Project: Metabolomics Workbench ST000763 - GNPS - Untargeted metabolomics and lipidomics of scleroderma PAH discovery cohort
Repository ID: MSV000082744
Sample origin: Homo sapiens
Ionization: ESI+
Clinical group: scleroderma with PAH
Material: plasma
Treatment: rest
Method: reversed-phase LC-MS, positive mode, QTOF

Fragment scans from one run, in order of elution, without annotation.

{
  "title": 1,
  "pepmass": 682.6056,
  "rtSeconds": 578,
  "peakList": [[369.351, 1000], [682.610, 294], [665.582, 176], [297.243, 131], [665.467, 65], [647.632, 41], [279.229, 29], [161.133, 27], [259.244, 26], [243.204, 25], [367.326, 24], [647.661, 22], [313.280, 22], [647.600, 21]]
}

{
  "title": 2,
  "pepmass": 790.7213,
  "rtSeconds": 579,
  "peakList": [[575.503, 1000], [517.425, 876], [495.440, 811], [493.425, 644], [573.487, 564], [545.455, 463], [519.440, 363], [491.410, 309], [773.664, 306], [547.471, 213], [521.456, 157], [549.487, 156], [601.517, 155], [755.654, 107], [603.535, 94], [261.221, 87], [313.274, 78], [467.407, 51], [337.274, 47], [577.517, 44], [489.392, 37], [243.210, 37]]
}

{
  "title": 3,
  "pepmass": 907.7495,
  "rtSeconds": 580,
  "peakList": [[907.749, 1000], [822.662, 265], [59.063, 35], [605.554, 17], [847.653, 11], [849.671, 7], [601.524, 7], [359.155, 7], [602.519, 6], [904.853, 5]]
}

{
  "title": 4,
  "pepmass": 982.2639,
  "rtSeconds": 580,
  "peakList": [[982.275, 1000], [897.691, 231], [964.727, 61], [965.736, 56], [355.066, 35], [431.087, 34], [429.088, 33], [430.090, 31], [281.053, 29], [821.669, 25], [503.107, 24], [356.070, 20], [221.083, 18], [505.090, 15], [922.619, 15], [341.016, 14], [357.072, 14], [505.110, 14], [283.050, 12], [504.119, 12], [282.052, 10], [579.124, 8]]
}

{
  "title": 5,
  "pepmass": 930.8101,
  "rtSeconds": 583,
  "peakList": [[930.798, 1000], [848.682, 263], [88.113, 65], [845.661, 65], [872.680, 29], [847.687, 16], [865.605, 15], [913.790, 14], [927.852, 13], [913.730, 12], [597.489, 10], [486.362, 9], [184.077, 9], [585.473, 9], [900.713, 9], [577.521, 8], [631.523, 8], [635.504, 8], [895.665, 8], [102.127, 7], [913.845, 7], [895.612, 7]]
}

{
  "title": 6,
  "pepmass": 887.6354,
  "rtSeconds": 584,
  "peakList": [[576.505, 1000], [575.501, 557], [870.723, 427], [578.521, 369], [577.516, 198], [614.481, 68], [852.712, 48], [887.625, 46], [613.478, 29], [590.485, 21], [313.273, 21]]
}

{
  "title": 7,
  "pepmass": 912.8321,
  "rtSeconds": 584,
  "peakList": [[601.516, 1000], [895.736, 320], [88.113, 88], [613.481, 68], [599.502, 61], [615.498, 49], [603.532, 39], [877.724, 26]]
}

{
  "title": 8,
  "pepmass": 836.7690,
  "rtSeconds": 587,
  "peakList": [[836.763, 1000], [88.113, 471], [577.518, 206], [549.487, 163], [551.503, 36], [523.471, 29], [819.700, 21], [575.506, 18], [563.466, 14]]
}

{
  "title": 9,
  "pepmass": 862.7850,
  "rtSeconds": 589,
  "peakList": [[862.777, 1000], [88.113, 524], [575.502, 438], [577.516, 116], [549.485, 107], [603.532, 80], [845.715, 41], [589.482, 22], [547.471, 17], [860.018, 15]]
}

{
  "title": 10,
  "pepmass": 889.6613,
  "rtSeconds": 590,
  "peakList": [[889.666, 1000], [88.114, 214], [602.520, 80], [601.518, 40], [89.117, 25], [576.505, 19], [578.516, 13], [872.720, 13], [575.502, 11], [574.486, 9], [886.803, 9], [590.493, 8], [886.934, 8], [577.518, 8], [874.702, 7], [573.486, 6], [886.892, 6], [604.518, 6]]
}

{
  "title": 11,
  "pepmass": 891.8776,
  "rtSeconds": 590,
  "peakList": [[891.874, 1000], [88.114, 224], [786.770, 74], [116.143, 67], [874.758, 66], [89.118, 46], [603.521, 44], [604.517, 39], [576.507, 38], [804.769, 37], [594.523, 37], [874.841, 36], [823.657, 36], [874.803, 33], [591.485, 33], [874.707, 30], [577.506, 25], [618.509, 24], [602.517, 24], [592.508, 22], [874.675, 19], [604.544, 19]]
}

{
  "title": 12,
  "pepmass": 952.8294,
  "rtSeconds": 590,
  "peakList": [[952.825, 1000], [102.128, 232], [923.706, 21], [621.285, 11], [935.728, 9], [100.113, 8], [88.113, 7], [845.534, 7], [867.699, 7], [949.749, 5], [935.694, 5]]
}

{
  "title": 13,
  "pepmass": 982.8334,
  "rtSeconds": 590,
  "peakList": [[982.828, 1000], [900.708, 413], [924.704, 127], [897.696, 104], [965.729, 64], [824.681, 61], [88.113, 42], [965.755, 19], [897.643, 15], [184.075, 12], [430.081, 11], [950.796, 10], [923.649, 10], [881.734, 10], [102.125, 10], [823.697, 9], [899.716, 9], [824.724, 8]]
}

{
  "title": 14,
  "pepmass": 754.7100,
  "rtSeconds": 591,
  "peakList": [[481.425, 1000], [495.440, 928], [509.456, 877], [537.486, 787], [467.407, 248], [523.469, 173], [565.516, 148], [551.502, 72], [453.392, 50]]
}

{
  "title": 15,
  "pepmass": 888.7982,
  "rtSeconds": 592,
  "peakList": [[888.795, 1000], [88.113, 532], [601.519, 289], [575.503, 187], [577.519, 88], [603.535, 83], [871.732, 62], [573.482, 33], [589.487, 20], [885.964, 15]]
}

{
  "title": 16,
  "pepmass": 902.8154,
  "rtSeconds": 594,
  "peakList": [[902.810, 1000], [102.129, 323], [885.695, 12], [60.084, 7]]
}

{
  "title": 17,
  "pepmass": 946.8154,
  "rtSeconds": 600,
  "peakList": [[929.756, 1000], [649.517, 890], [599.503, 812], [625.513, 441], [651.533, 413], [601.508, 269], [600.505, 258], [624.506, 250], [647.501, 233], [623.501, 199], [573.488, 161], [597.486, 151], [313.258, 137], [675.532, 124], [673.508, 100], [911.741, 84], [337.275, 68], [627.530, 59], [672.506, 51], [314.278, 46], [203.180, 38]]
}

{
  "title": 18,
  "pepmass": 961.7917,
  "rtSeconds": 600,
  "peakList": [[961.794, 1000], [876.708, 395], [901.719, 64], [903.732, 51], [59.064, 35], [944.797, 20], [926.798, 16], [599.491, 8]]
}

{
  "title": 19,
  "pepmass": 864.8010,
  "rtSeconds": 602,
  "peakList": [[864.793, 1000], [88.113, 462], [577.519, 282], [549.486, 42], [551.505, 20], [862.028, 16], [591.499, 14], [847.735, 12], [575.503, 12], [605.549, 12]]
}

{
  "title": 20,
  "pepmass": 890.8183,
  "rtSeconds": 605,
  "peakList": [[890.809, 1000], [88.113, 581], [577.517, 182], [603.532, 135], [575.501, 117], [873.746, 34], [887.963, 28], [617.510, 13]]
}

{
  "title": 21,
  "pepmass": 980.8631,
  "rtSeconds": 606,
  "peakList": [[980.855, 1000], [102.128, 277], [963.724, 42], [655.495, 9], [60.084, 7]]
}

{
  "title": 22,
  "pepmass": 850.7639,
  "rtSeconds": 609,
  "peakList": [[850.766, 1000], [576.497, 145], [577.504, 144], [552.497, 118], [551.494, 111], [578.511, 92], [575.493, 87], [550.483, 74], [553.501, 72], [579.516, 63], [833.739, 46], [549.479, 36], [604.527, 34], [574.492, 31], [603.524, 22], [605.535, 21], [815.669, 14], [548.474, 11], [554.511, 10], [602.522, 9], [815.727, 8], [580.528, 8]]
}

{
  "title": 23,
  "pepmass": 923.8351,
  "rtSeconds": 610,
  "peakList": [[602.523, 1000], [906.763, 758], [601.520, 610], [626.523, 525], [624.508, 429], [650.522, 291], [576.507, 266], [625.520, 255], [623.504, 212], [575.504, 168], [604.539, 168], [649.519, 118], [287.238, 98], [339.290, 91], [603.536, 88], [337.275, 76], [888.752, 69], [203.180, 64], [269.228, 62], [313.255, 60], [288.241, 54], [340.294, 51]]
}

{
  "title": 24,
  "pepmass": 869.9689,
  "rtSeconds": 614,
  "peakList": [[88.114, 1000], [782.571, 280], [89.117, 264], [599.512, 260], [553.496, 181], [572.584, 180], [587.503, 164], [580.537, 148], [554.518, 136], [601.488, 113], [851.769, 112], [524.474, 88], [554.505, 81], [581.553, 74], [550.485, 72], [599.474, 56], [574.469, 55], [574.518, 55], [573.489, 55], [572.560, 55], [548.475, 54], [261.221, 50]]
}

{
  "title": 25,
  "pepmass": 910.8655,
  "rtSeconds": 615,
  "peakList": [[589.518, 1000], [892.848, 469], [893.760, 372], [623.503, 267], [613.519, 206], [611.502, 175], [625.517, 132], [591.534, 123], [563.503, 116], [287.237, 100], [612.607, 77], [637.518, 75], [269.226, 62], [630.616, 57], [577.517, 56], [327.290, 54], [203.180, 52], [601.518, 46], [262.253, 45], [337.274, 41], [651.533, 36], [339.288, 34]]
}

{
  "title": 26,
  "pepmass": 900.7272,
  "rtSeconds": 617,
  "peakList": [[883.765, 1000], [601.512, 679], [603.527, 638], [600.506, 495], [602.522, 489], [627.525, 488], [577.513, 367], [605.540, 362], [578.522, 351], [626.521, 340], [579.526, 339], [604.537, 328], [576.505, 268], [599.500, 252], [865.754, 131], [575.503, 119], [598.489, 96], [625.517, 95], [551.495, 87], [629.541, 83], [550.489, 73], [628.537, 62]]
}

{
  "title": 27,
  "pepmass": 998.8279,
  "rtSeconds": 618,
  "peakList": [[998.816, 1000], [653.550, 131], [651.531, 89], [981.787, 42], [697.513, 21], [88.114, 18], [677.542, 15], [848.761, 13], [725.545, 12], [893.842, 11], [853.730, 11], [116.144, 10], [311.236, 10], [631.617, 9], [699.518, 7], [828.712, 7], [854.739, 7], [313.252, 6], [341.304, 6], [911.857, 6], [339.285, 6], [981.739, 6]]
}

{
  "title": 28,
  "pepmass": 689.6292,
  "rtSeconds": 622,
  "peakList": [[370.356, 1000], [369.353, 543], [161.132, 24], [672.578, 21]]
}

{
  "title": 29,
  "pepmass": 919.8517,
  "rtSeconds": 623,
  "peakList": [[614.895, 1000], [919.851, 764], [613.891, 478], [615.897, 197], [88.114, 140], [612.887, 31]]
}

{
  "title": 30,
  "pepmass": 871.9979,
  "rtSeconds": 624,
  "peakList": [[576.501, 1000], [854.743, 793], [598.487, 758], [600.513, 688], [574.501, 633], [854.840, 538], [572.577, 510], [575.514, 372], [784.597, 325], [598.463, 237], [264.268, 236], [573.488, 225], [549.496, 204], [593.564, 189], [573.469, 186], [855.722, 170], [784.630, 163], [575.487, 139], [574.480, 113], [265.267, 63], [260.243, 62], [853.840, 57]]
}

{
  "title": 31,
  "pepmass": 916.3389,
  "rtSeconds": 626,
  "peakList": [[916.340, 1000], [611.880, 531], [612.887, 480], [613.892, 192], [610.873, 56], [614.896, 22]]
}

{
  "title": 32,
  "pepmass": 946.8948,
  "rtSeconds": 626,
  "peakList": [[102.128, 1000], [88.113, 521], [89.116, 98], [60.083, 22]]
}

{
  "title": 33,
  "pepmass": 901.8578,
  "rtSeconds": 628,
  "peakList": [[602.520, 1000], [884.777, 914], [604.536, 886], [601.517, 711], [628.537, 646], [603.533, 603], [600.506, 568], [578.521, 522], [627.534, 344], [577.518, 339], [599.502, 325], [606.552, 284], [866.768, 170], [552.507, 168], [605.550, 137], [551.503, 111], [576.506, 105], [339.290, 76], [289.253, 68], [575.504, 60], [898.923, 57], [263.237, 48]]
}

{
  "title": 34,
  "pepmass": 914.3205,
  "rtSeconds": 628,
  "peakList": [[914.323, 1000], [592.537, 353], [617.548, 287], [615.535, 280], [895.866, 253], [609.867, 251], [610.874, 241], [601.518, 234], [591.536, 204], [611.879, 199], [897.787, 113], [627.536, 102], [612.887, 98], [614.526, 89], [593.539, 78], [626.527, 74], [896.779, 73], [628.535, 59], [599.508, 56], [589.525, 55], [603.537, 49], [600.514, 48]]
}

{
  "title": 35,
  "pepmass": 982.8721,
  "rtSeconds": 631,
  "peakList": [[881.757, 1000], [982.876, 851], [922.689, 160], [640.489, 150], [897.711, 87], [578.529, 70], [639.478, 67], [641.436, 61], [604.543, 57], [855.732, 44], [613.479, 44], [577.502, 40], [603.535, 39], [100.113, 39], [965.788, 39], [639.503, 37], [614.476, 35], [965.728, 26], [577.530, 26], [603.516, 25], [965.755, 24], [700.532, 23]]
}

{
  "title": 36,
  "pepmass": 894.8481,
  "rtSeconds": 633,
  "peakList": [[894.841, 1000], [88.112, 130], [552.506, 43], [578.524, 36], [551.498, 24], [577.521, 22], [859.692, 16], [834.800, 15], [829.650, 15], [834.720, 12], [614.630, 12], [577.501, 12], [829.682, 11], [579.522, 10], [859.724, 8], [891.961, 6], [877.712, 6]]
}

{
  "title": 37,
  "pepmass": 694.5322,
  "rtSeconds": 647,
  "peakList": [[579.532, 1000], [370.355, 691], [371.357, 514], [369.350, 290], [694.535, 190], [161.131, 20]]
}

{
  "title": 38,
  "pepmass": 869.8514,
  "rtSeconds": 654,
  "peakList": [[581.542, 1000], [582.545, 793], [580.538, 555], [579.534, 120]]
}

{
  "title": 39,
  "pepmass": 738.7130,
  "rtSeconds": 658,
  "peakList": [[738.705, 1000], [88.113, 469], [703.580, 141], [580.530, 73], [721.580, 69], [521.452, 58], [721.688, 44], [685.585, 22], [88.077, 20], [703.729, 18], [433.273, 18], [180.000, 15], [439.371, 15], [641.550, 14], [580.568, 13], [685.556, 12], [475.452, 12], [678.542, 11], [678.516, 11], [510.509, 10], [310.360, 10], [305.251, 10]]
}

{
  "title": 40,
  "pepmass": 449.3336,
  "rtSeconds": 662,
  "peakList": [[59.063, 1000], [102.128, 412], [362.221, 111], [88.114, 55], [149.020, 43], [279.151, 39], [366.255, 22]]
}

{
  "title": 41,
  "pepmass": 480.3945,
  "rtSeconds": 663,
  "peakList": [[480.394, 1000], [88.113, 870], [89.116, 306], [90.120, 23]]
}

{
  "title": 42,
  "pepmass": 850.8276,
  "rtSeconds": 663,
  "peakList": [[577.519, 1000], [551.503, 590], [815.659, 47], [576.507, 45], [799.622, 32], [549.490, 30], [579.529, 30], [605.565, 27], [591.562, 24], [833.772, 23]]
}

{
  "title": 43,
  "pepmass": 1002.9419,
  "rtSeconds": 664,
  "peakList": [[1002.939, 1000], [88.113, 83], [917.778, 23], [984.987, 18], [943.792, 16], [901.802, 12], [943.834, 11], [900.805, 10], [920.823, 8]]
}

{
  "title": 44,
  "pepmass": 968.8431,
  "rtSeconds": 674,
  "peakList": [[671.632, 1000], [669.614, 543], [951.875, 423], [601.517, 88], [575.499, 53], [599.505, 51], [603.534, 49], [695.591, 36], [673.648, 28], [695.621, 20]]
}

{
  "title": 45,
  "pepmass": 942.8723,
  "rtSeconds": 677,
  "peakList": [[942.867, 1000], [645.617, 419], [925.854, 168], [643.602, 95], [669.616, 86], [647.633, 64], [599.503, 57], [671.633, 31], [601.514, 16], [573.488, 14], [577.520, 14], [369.350, 12], [619.599, 11], [575.500, 9]]
}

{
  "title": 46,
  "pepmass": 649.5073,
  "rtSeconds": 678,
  "peakList": [[562.404, 1000], [649.502, 276], [88.113, 152], [369.360, 55], [147.115, 30], [552.490, 24]]
}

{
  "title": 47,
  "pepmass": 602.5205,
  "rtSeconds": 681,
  "peakList": [[602.519, 1000], [88.113, 476], [525.213, 19], [537.270, 15], [501.284, 14], [440.395, 10], [555.262, 10]]
}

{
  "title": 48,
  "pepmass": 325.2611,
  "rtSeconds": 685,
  "peakList": [[88.113, 1000], [325.265, 574], [238.155, 252], [264.982, 109], [222.979, 83], [223.102, 60], [208.169, 57], [196.145, 52], [242.188, 49], [102.130, 47], [266.151, 45], [283.177, 43], [242.121, 40], [224.180, 36], [240.200, 35], [84.082, 32], [308.260, 31], [283.199, 30], [283.152, 30], [139.012, 29], [107.965, 29], [265.136, 29]]
}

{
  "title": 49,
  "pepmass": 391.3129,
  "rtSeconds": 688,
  "peakList": [[149.023, 1000], [167.034, 140], [279.159, 83], [71.087, 34], [113.133, 28], [261.148, 27], [57.073, 20]]
}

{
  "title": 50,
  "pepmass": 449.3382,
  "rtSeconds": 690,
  "peakList": [[449.340, 1000], [59.063, 431], [102.128, 61], [350.340, 21], [88.113, 18], [366.209, 16], [389.086, 14], [414.295, 10], [389.230, 9]]
}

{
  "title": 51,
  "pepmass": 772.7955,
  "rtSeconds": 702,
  "peakList": [[772.790, 1000], [755.762, 633], [475.523, 335], [492.550, 56], [279.232, 33], [571.615, 31], [298.274, 31], [643.637, 30], [97.102, 17], [111.117, 16], [125.133, 15], [517.494, 14], [531.510, 13]]
}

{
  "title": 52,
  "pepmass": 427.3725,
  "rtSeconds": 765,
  "peakList": [[185.118, 1000], [88.114, 406], [102.130, 313], [315.255, 206], [139.113, 163], [203.127, 124], [340.237, 123], [345.192, 116], [367.231, 111], [262.981, 97], [324.327, 96], [297.240, 96], [89.116, 90], [410.409, 90], [340.216, 78], [121.103, 69], [386.179, 66], [222.907, 60], [410.320, 54], [57.075, 54], [367.107, 51], [103.134, 50]]
}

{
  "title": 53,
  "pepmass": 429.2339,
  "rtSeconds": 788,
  "peakList": [[165.090, 1000], [102.128, 700], [88.113, 688], [383.333, 430], [103.132, 260], [371.164, 201], [89.116, 182], [342.199, 117], [368.965, 61], [324.989, 57], [205.120, 52]]
}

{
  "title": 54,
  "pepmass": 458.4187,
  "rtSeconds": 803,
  "peakList": [[88.113, 1000], [458.419, 781], [398.293, 190], [441.329, 30], [286.168, 29], [102.127, 28], [315.186, 23]]
}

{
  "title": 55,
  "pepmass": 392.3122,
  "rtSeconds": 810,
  "peakList": [[149.023, 1000], [150.027, 506], [167.034, 131], [280.163, 81], [168.037, 66], [279.159, 41], [71.087, 39], [113.133, 25], [262.152, 24], [57.073, 23]]
}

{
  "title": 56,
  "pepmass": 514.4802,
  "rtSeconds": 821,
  "peakList": [[514.482, 1000], [88.113, 791], [413.266, 417], [102.129, 29]]
}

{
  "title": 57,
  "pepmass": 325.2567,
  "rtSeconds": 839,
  "peakList": [[88.113, 1000], [325.261, 686], [238.156, 186], [264.986, 109], [242.187, 104], [208.170, 68], [223.107, 61], [196.144, 58], [84.082, 47], [222.976, 41], [308.262, 39], [224.174, 35], [127.086, 35], [102.128, 35], [266.184, 30], [283.171, 29], [283.131, 21]]
}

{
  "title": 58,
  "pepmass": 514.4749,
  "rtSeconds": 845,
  "peakList": [[88.113, 1000], [413.265, 637], [102.130, 41], [289.974, 37], [429.234, 32], [497.391, 31], [479.317, 30], [116.143, 28], [402.084, 27], [456.237, 25], [456.339, 25], [427.293, 24], [212.944, 23], [301.142, 22], [240.959, 21]]
}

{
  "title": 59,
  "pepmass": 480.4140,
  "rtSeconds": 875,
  "peakList": [[88.113, 1000], [89.116, 381], [90.119, 35]]
}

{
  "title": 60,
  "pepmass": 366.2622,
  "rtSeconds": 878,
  "peakList": [[279.093, 1000], [88.113, 661], [366.266, 183], [201.046, 106], [331.255, 35], [223.108, 20]]
}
